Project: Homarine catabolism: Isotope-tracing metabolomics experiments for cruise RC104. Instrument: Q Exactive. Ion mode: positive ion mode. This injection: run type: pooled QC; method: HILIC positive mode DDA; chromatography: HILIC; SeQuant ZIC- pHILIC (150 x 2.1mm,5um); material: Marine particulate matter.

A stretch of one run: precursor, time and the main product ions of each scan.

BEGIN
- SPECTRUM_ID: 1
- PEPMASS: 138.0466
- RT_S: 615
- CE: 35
56.022	23
63.027	55
64.030	28
65.023	485
66.026	392
73.029	344
74.033	546
75.033	29
76.037	28
76.039	23
92.043	48
96.045	20
110.061	17
138.047	999
END

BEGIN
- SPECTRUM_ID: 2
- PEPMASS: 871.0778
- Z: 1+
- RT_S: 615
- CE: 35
119.112	170
132.132	195
143.813	175
177.043	404
179.040	189
218.866	999
283.051	305
306.841	233
327.985	183
336.054	278
338.051	237
409.486	175
572.052	282
END

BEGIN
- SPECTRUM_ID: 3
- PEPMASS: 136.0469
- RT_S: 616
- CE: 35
55.019	37
63.027	853
64.027	212
64.030	564
73.029	963
74.033	999
END

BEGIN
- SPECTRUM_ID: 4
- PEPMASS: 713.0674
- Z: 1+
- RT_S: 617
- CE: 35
71.038	163
88.064	464
90.061	143
177.044	977
179.041	999
181.038	254
232.044	94
283.050	390
285.047	779
287.044	405
336.053	248
338.050	941
340.047	668
342.044	183
END

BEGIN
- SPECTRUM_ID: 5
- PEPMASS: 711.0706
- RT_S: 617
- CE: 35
71.038	196
88.064	402
90.061	64
105.090	49
177.044	999
179.041	654
181.038	49
283.050	576
285.047	732
287.044	176
336.053	419
338.050	875
340.047	290
391.055	70
END

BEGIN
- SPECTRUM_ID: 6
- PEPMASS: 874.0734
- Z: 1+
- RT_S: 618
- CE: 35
62.080	267
70.954	320
177.044	844
179.041	966
206.072	264
285.048	722
287.044	595
336.055	477
338.051	999
340.048	756
342.046	404
391.056	341
412.828	311
448.515	311
END

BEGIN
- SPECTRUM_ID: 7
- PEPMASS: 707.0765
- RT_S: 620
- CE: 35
71.038	148
88.064	294
107.880	47
177.044	979
220.234	59
220.246	188
230.048	54
274.176	51
283.050	921
336.053	999
336.074	67
382.943	55
531.479	50
671.929	66
END

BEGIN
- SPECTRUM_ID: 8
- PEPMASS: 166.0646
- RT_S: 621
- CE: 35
74.024	44
82.014	67
100.025	760
102.022	372
118.035	606
120.015	304
120.033	320
123.041	60
125.038	44
138.025	143
141.051	63
143.030	999
149.083	47
161.041	359
END

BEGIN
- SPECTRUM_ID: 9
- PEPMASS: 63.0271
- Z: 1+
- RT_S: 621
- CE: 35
59.967	14
61.011	266
63.027	999
END

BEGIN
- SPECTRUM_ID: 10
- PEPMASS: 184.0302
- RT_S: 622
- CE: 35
60.951	51
98.097	37
119.988	537
137.998	999
143.004	126
161.014	264
184.031	48
END

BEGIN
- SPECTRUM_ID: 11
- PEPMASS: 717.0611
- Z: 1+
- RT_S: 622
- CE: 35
71.038	163
73.035	131
88.064	441
90.061	341
177.044	406
179.041	999
181.038	583
285.047	574
287.044	811
289.041	452
338.050	327
340.048	825
342.045	652
344.042	177
END

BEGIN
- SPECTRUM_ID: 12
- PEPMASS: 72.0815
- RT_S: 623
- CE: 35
53.039	8
55.055	204
56.050	7
57.058	79
72.082	999
END

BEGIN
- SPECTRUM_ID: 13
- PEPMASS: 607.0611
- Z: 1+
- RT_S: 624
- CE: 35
71.038	248
88.064	538
90.061	170
177.043	551
179.041	999
181.038	220
269.155	85
276.828	85
283.050	169
285.047	548
287.044	511
338.050	676
340.047	586
342.045	210
END

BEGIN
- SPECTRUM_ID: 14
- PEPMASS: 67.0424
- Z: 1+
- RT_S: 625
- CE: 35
53.744	999
55.420	898
63.901	877
END

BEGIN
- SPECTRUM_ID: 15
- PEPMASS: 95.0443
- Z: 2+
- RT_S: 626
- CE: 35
54.035	58
63.922	49
67.055	61
71.030	103
71.530	375
72.029	999
72.530	54
77.992	61
80.535	107
81.034	193
83.038	63
83.536	230
92.542	65
113.035	172
END

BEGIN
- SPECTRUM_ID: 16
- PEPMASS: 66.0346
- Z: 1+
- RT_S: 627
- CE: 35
53.944	34
54.939	39
59.114	34
61.891	33
66.035	999
END

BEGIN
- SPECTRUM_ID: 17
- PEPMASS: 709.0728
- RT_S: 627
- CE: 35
71.038	134
88.064	319
105.091	42
124.041	33
177.044	999
179.041	278
194.071	39
230.047	90
283.050	691
285.047	411
336.054	729
338.051	584
389.056	32
391.054	53
END

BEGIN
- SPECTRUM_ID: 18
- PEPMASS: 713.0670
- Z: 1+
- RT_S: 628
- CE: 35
71.038	172
88.064	428
90.061	129
177.044	734
179.041	999
181.038	229
283.050	294
285.047	798
287.044	463
336.053	167
338.050	867
340.047	641
342.045	119
393.052	113
END

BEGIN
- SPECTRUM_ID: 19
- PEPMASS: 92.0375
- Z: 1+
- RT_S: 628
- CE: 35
51.333	90
52.019	999
64.584	83
65.027	221
67.413	85
72.734	88
79.186	146
79.812	82
80.238	85
92.037	128
END

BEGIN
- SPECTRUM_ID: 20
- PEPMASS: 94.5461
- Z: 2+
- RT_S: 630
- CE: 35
71.030	999
71.530	293
72.029	270
80.035	289
80.535	59
81.034	81
82.538	261
83.038	47
83.537	37
91.543	37
100.025	32
END

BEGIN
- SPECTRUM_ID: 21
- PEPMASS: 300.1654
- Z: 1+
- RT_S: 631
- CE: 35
56.418	273
63.399	255
69.386	253
74.151	262
82.175	277
88.672	311
93.055	423
94.523	293
216.708	320
218.601	552
218.614	999
230.961	309
END

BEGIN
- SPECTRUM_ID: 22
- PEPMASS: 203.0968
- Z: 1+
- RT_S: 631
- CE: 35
70.066	40
120.878	80
128.065	57
157.092	999
161.096	46
180.027	68
203.097	938
END

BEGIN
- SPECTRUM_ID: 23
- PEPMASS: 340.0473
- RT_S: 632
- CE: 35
71.038	111
88.064	326
90.061	197
100.113	132
177.044	336
179.041	999
181.038	348
205.893	94
211.090	84
222.997	88
244.135	400
274.123	99
301.240	91
322.112	545
END

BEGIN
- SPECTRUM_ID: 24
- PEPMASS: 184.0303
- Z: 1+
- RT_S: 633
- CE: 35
60.951	48
119.988	465
137.998	999
143.004	110
161.014	208
184.031	32
END

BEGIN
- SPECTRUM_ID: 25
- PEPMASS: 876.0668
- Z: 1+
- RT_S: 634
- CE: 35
88.064	210
177.044	506
179.041	762
181.038	226
285.047	553
287.044	639
338.050	739
340.047	999
342.045	528
393.051	298
395.048	218
446.054	224
448.049	325
554.058	231
END

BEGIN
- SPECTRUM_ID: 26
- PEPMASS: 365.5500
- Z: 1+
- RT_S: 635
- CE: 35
62.955	144
86.097	204
116.058	156
179.040	310
203.835	144
215.813	999
215.826	590
234.997	154
254.974	170
301.997	232
END

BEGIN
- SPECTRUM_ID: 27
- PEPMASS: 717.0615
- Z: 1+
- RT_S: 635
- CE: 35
71.038	159
73.035	95
88.064	414
90.061	230
177.044	379
179.041	999
181.038	581
285.047	407
287.044	836
289.041	403
338.050	342
340.048	863
342.045	633
344.042	203
END

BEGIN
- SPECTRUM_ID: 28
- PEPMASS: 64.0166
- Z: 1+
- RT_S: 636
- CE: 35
51.803	595
61.585	680
64.019	999
END

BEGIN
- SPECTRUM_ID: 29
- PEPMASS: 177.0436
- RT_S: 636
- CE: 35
76.929	273
84.873	37
112.045	46
121.029	45
135.966	98
149.024	999
153.938	134
153.976	126
171.948	42
171.987	49
END

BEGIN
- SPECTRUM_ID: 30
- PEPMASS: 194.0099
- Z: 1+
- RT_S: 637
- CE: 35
56.050	41
58.066	166
70.066	37
71.074	78
72.082	999
98.107	36
105.127	41
107.050	37
123.011	287
135.044	762
141.022	99
147.080	80
149.060	36
163.954	36
END

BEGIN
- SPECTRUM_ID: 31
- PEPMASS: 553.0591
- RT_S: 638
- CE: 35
88.064	342
139.043	233
177.044	662
179.041	999
181.038	355
197.838	209
274.268	234
283.049	210
285.047	644
287.045	358
301.975	439
338.052	688
340.048	740
342.045	276
END

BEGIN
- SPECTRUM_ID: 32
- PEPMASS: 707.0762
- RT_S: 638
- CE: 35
71.038	135
88.064	346
177.044	925
230.047	73
283.050	818
336.053	999
389.056	36
END

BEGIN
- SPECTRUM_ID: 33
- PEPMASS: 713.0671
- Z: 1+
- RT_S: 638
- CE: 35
71.038	202
88.064	529
90.061	182
177.044	935
179.041	968
181.038	224
283.050	339
285.047	921
287.044	541
336.053	327
338.050	999
340.047	803
342.045	180
393.050	158
END

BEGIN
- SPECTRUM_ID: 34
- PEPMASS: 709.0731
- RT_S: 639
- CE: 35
71.038	120
88.064	312
177.044	999
179.041	275
230.047	51
283.050	676
285.047	408
336.053	667
338.050	560
389.057	44
391.053	36
444.057	37
END

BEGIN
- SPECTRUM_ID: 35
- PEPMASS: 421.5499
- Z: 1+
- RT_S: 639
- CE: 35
87.058	684
88.064	999
96.931	663
102.867	644
181.038	883
226.924	866
251.796	856
326.364	746
327.372	786
END

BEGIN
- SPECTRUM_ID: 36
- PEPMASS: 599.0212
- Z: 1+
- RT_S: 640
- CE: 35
50.977	684
84.887	679
188.778	750
226.948	999
309.001	821
341.167	796
377.429	843
456.434	870
563.354	764
END

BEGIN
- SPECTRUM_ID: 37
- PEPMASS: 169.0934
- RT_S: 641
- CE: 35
74.932	103
104.074	204
105.996	121
122.085	148
124.007	999
125.108	34
133.968	65
151.083	89
151.979	101
169.093	63
END

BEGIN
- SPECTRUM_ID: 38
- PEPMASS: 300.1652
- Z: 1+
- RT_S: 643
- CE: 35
79.998	142
112.987	127
135.176	113
160.174	113
217.204	999
241.084	137
285.200	123
291.040	120
300.164	142
END

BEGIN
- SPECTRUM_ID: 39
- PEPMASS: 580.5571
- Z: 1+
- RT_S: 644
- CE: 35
98.101	891
144.041	846
166.840	853
271.292	987
406.359	899
520.697	924
572.379	999
END

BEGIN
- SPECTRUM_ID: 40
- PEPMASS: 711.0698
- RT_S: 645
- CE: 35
71.038	161
88.064	408
90.061	93
105.091	67
177.044	999
179.041	574
181.038	70
283.050	433
285.047	639
287.044	183
336.053	403
338.050	822
340.047	333
391.054	96
END

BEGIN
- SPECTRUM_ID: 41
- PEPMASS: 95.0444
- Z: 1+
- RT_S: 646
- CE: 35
53.039	41
54.035	62
63.956	34
67.055	70
70.972	30
71.030	106
72.029	999
77.993	45
81.034	350
83.038	30
89.871	32
END

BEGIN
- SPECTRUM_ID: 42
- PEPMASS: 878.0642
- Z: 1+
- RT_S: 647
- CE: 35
177.044	565
179.041	731
181.038	549
285.048	649
287.044	935
289.042	366
301.975	571
338.051	856
340.048	985
342.045	999
344.043	428
448.051	435
450.047	377
714.991	382
END

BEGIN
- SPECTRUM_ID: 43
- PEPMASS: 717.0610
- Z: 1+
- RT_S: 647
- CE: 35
71.038	122
73.035	93
88.064	347
90.061	241
177.044	371
179.041	999
181.038	599
285.047	542
287.044	793
289.041	355
338.050	304
340.047	896
342.044	608
344.042	167
END

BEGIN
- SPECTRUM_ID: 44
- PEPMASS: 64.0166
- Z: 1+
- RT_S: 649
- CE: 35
61.876	619
64.019	999
END

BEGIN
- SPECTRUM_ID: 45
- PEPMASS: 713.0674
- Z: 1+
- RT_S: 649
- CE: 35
71.038	179
88.064	385
90.061	131
177.044	787
179.041	999
181.038	208
232.045	108
283.050	278
285.047	835
287.044	435
336.053	253
338.051	756
340.048	627
342.045	117
END

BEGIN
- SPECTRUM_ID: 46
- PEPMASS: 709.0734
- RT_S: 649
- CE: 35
71.038	140
88.064	339
105.091	45
177.044	999
179.041	291
230.047	39
283.050	650
285.047	400
336.053	572
338.050	529
389.057	68
391.054	38
END

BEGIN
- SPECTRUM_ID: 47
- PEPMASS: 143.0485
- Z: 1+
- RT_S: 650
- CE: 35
60.951	152
114.116	50
119.988	418
137.998	999
143.045	115
END

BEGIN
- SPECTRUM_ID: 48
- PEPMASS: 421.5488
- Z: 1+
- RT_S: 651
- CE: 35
65.952	150
79.005	137
85.103	132
94.865	120
119.078	139
217.128	262
217.140	999
262.987	152
263.965	139
318.724	171
383.071	238
END

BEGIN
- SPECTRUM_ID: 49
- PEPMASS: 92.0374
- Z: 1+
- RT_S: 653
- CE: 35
52.019	999
65.027	241
66.022	112
92.038	148
END

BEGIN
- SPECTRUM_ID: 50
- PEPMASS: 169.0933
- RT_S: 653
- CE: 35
104.074	999
122.085	655
124.007	320
151.083	390
169.093	437
END

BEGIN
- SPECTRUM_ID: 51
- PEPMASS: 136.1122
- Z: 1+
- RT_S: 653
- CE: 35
121.089	21
136.112	999
END

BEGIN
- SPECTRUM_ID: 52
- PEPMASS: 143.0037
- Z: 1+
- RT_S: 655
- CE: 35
60.951	168
100.113	39
114.116	49
119.988	358
137.998	999
END

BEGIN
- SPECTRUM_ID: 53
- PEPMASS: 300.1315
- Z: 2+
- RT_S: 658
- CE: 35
217.045	74
233.103	21
251.139	18
255.098	56
256.105	66
261.116	62
261.619	17
270.625	32
277.129	24
278.100	113
285.144	35
300.132	999
333.130	29
342.166	20
END

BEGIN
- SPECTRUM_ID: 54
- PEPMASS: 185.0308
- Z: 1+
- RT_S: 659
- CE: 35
74.932	109
78.890	71
89.049	79
91.944	73
95.050	337
119.988	310
120.988	524
128.839	79
137.998	490
138.958	80
138.999	999
139.076	98
161.014	111
162.015	208
END

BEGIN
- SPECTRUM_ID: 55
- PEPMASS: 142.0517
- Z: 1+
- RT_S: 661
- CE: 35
54.043	53
58.954	84
59.065	57
59.955	193
85.020	51
91.063	59
96.053	107
106.049	68
117.991	55
118.991	420
119.988	60
136.001	175
137.002	999
137.998	107
END

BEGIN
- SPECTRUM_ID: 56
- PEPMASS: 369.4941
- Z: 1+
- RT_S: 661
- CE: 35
51.688	771
55.259	794
65.299	827
82.125	846
87.195	874
144.284	793
196.533	764
207.824	868
216.298	967
226.911	999
END

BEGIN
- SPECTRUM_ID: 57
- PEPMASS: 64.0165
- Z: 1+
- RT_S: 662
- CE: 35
56.231	704
58.899	702
61.689	751
61.775	656
64.019	999
END

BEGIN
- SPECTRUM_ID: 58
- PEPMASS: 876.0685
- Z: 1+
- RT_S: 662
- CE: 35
88.064	224
177.044	481
179.041	876
285.048	672
287.044	400
336.054	255
338.050	858
340.047	999
342.044	346
393.050	222
396.045	210
446.054	217
448.047	262
771.102	236
END

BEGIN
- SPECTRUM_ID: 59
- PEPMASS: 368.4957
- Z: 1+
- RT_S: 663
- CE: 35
53.572	799
72.849	892
75.683	859
84.284	877
105.905	759
108.692	805
122.768	999
125.427	977
137.541	838
138.840	923
224.390	948
302.370	880
END

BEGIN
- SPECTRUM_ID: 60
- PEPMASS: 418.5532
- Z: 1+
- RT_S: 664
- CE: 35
84.021	424
125.086	395
151.132	369
177.044	742
179.041	999
194.219	430
218.773	402
259.095	415
274.281	384
277.833	409
280.162	540
302.002	884
338.048	605
END

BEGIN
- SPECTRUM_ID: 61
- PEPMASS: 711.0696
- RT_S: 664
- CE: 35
71.038	178
88.064	387
90.061	96
177.044	999
179.041	680
181.038	70
232.044	74
283.050	530
285.047	649
287.044	163
336.053	437
338.050	837
340.047	347
391.054	77
END

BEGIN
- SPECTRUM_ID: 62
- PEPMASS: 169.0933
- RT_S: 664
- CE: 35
75.076	31
89.042	33
104.074	999
122.085	618
124.007	232
151.083	365
169.093	429
END

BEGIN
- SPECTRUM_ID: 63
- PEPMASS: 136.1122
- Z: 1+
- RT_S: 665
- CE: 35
121.089	16
136.112	999
END

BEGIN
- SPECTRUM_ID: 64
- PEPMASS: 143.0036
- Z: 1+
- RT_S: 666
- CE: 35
60.951	164
100.113	31
114.116	40
119.988	449
137.998	999
143.004	51
END

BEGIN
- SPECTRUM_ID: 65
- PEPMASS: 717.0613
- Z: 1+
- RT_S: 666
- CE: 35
71.038	140
88.064	442
90.061	244
177.044	400
179.041	999
181.038	559
183.035	73
285.047	431
287.044	749
289.041	371
338.050	322
340.047	778
342.045	684
344.042	161
END

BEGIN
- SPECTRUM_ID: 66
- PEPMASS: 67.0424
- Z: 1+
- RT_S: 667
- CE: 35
67.030	999
67.038	261
END

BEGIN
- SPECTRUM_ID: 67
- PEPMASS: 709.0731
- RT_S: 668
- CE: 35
71.038	125
88.064	366
105.091	45
124.041	35
177.044	999
179.041	261
230.047	64
283.050	737
285.047	474
336.053	717
338.050	680
END

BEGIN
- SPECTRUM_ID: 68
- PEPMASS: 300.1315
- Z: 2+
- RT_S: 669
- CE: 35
217.062	31
254.108	16
255.098	62
256.106	65
261.116	29
270.121	18
270.625	28
277.129	19
278.101	109
278.602	26
285.145	23
292.620	20
300.132	999
333.129	28
END

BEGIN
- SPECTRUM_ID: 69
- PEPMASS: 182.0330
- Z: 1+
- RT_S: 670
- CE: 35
58.954	61
99.971	38
99.980	48
117.991	554
136.001	999
141.007	107
159.017	205
END

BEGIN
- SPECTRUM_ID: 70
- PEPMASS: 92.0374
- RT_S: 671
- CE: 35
52.019	999
63.920	68
63.995	90
65.027	206
END

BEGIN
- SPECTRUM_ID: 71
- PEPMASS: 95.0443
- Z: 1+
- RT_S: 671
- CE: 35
53.998	61
67.055	94
69.992	34
71.030	113
72.029	999
77.993	60
80.035	35
81.034	353
83.038	46
END

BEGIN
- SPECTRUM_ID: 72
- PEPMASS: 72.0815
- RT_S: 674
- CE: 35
55.055	251
56.050	9
57.058	91
72.082	999
END

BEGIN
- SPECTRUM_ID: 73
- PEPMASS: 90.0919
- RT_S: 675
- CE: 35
55.055	428
72.082	327
73.066	999
90.092	459
END

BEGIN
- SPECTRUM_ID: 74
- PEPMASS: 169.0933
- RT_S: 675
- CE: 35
74.932	235
104.074	647
105.996	81
122.085	435
124.007	999
125.107	46
133.968	76
151.083	266
151.979	171
169.093	246
END

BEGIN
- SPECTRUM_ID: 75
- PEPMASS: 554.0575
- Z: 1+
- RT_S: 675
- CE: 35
68.937	858
73.928	820
78.925	859
107.120	754
124.872	887
179.040	947
330.059	999
382.990	878
END

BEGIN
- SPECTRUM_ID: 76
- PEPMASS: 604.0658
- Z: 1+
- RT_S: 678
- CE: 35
53.944	732
57.013	738
66.054	926
104.107	819
109.945	721
172.996	853
246.955	859
304.889	904
352.978	999
END

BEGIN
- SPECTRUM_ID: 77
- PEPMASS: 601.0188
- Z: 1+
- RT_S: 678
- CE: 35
78.910	290
78.988	363
111.132	269
124.137	302
168.021	282
219.897	999
229.039	289
267.721	325
380.728	298
383.664	261
472.421	307
571.218	291
END

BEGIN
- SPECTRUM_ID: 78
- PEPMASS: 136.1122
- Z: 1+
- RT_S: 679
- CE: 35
121.089	18
136.112	999
END

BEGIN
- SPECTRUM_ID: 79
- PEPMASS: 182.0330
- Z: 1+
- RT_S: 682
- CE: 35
58.954	46
99.971	105
99.980	34
117.982	125
117.991	491
134.999	35
135.992	205
136.001	999
141.007	110
153.009	43
154.003	39
154.010	224
159.017	239
177.026	133
END

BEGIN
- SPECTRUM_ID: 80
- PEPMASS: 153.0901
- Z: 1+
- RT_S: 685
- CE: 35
56.078	411
56.966	705
59.069	392
59.074	406
60.077	574
95.049	382
100.025	896
102.023	422
114.063	397
118.036	875
125.071	466
130.035	999
134.019	387
153.091	513
END

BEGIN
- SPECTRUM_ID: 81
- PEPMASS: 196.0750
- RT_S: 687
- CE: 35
132.033	84
140.082	41
150.977	60
154.948	163
172.958	999
173.059	48
190.957	36
190.969	185
END

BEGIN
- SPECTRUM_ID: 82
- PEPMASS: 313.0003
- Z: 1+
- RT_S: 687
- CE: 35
78.885	207
91.055	964
149.024	440
158.015	211
176.026	436
176.106	136
186.026	128
193.134	308
215.977	999
274.962	115
286.907	341
289.941	265
301.976	163
304.917	347
END

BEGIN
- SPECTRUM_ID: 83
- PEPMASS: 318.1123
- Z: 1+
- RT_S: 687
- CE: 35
219.018	109
230.033	113
248.044	533
254.034	257
268.049	88
270.064	229
272.044	187
272.080	198
288.076	154
290.091	744
294.924	124
295.096	689
313.107	999
318.112	255
END

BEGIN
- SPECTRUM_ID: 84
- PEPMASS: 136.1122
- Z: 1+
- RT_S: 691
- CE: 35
121.089	18
136.112	999
END

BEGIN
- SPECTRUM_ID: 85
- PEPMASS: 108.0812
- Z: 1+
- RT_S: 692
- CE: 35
55.899	15
100.959	13
108.081	999
END

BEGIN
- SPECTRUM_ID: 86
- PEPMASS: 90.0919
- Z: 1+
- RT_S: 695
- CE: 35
55.055	434
72.082	290
73.066	999
90.092	393
END

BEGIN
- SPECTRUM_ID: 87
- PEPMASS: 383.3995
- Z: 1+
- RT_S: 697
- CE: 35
68.937	384
102.085	314
173.988	311
193.133	781
198.213	344
226.924	382
237.843	372
266.957	999
282.829	322
282.935	396
END

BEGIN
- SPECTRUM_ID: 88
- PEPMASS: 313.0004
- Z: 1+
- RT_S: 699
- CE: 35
91.055	999
134.999	218
149.024	361
153.010	109
158.015	128
176.026	306
181.031	154
184.104	102
193.134	122
199.042	123
286.907	459
286.923	100
289.942	224
304.917	378
END

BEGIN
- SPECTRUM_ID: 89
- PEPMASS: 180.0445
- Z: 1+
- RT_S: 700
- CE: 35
56.966	999
74.976	49
97.992	297
116.002	716
134.013	804
134.999	128
139.018	85
152.023	147
153.009	148
156.981	79
157.028	97
158.015	45
174.992	121
176.026	72
END

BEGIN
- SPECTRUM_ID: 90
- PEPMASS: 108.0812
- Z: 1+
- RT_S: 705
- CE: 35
84.085	12
95.918	13
108.081	999
END

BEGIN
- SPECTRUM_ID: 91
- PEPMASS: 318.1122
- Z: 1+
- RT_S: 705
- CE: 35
219.018	71
230.033	125
248.044	432
254.034	232
268.050	87
270.065	190
272.044	150
272.080	184
288.074	118
290.091	714
294.925	102
295.096	686
313.107	999
318.112	162
END
